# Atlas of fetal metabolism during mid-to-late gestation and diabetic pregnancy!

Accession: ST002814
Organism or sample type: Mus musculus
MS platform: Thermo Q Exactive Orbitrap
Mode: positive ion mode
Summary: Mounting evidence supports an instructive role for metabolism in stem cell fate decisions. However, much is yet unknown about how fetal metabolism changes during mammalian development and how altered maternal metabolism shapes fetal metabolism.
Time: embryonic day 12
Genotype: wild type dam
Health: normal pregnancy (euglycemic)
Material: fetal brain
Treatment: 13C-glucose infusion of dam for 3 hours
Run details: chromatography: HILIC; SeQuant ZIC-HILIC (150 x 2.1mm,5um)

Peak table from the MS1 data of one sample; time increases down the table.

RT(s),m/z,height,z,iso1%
577,719.087,2.2e4,-,-
577,143.081,2.1e4,-,-
577,283.079,2.0e4,-,-
577,281.116,1.9e4,-,-
577,195.976,1.8e4,-,-
577,165.067,1.4e4,-,-
577,426.047,1.3e4,-,-
577,417.160,1.3e4,-,-
577,200.035,1.2e4,-,-
577,125.038,1.1e4,-,-
577,426.989,1.1e4,-,-
577,264.158,1.1e4,-,-
577,117.102,9.6e3,-,-
577,370.232,9.3e3,-,-
581,261.036,1.4e5,1,28
581,242.641,1.4e5,2,27
581,284.082,1.3e5,-,-
581,621.567,8.1e4,-,-
581,279.066,7.6e4,-,-
581,621.191,7.1e4,-,-
581,281.072,7.0e4,-,-
581,267.056,6.9e4,-,-
581,225.015,5.7e4,-,-
581,280.069,5.6e4,-,-
581,264.046,5.6e4,-,-
581,319.112,5.2e4,-,-
581,710.361,4.6e4,-,-
581,313.174,4.6e4,-,-
581,228.025,2.6e4,-,-
581,282.076,2.5e4,-,-
581,258.661,2.4e4,-,-
581,768.029,2.4e4,-,-
581,372.543,2.2e4,-,-
581,226.018,2.1e4,-,-
581,289.038,2.0e4,-,-
581,246.035,2.0e4,-,-
581,750.066,1.9e4,-,-
581,590.985,1.6e4,-,-
581,484.274,1.6e4,-,-
581,235.168,1.3e4,-,-
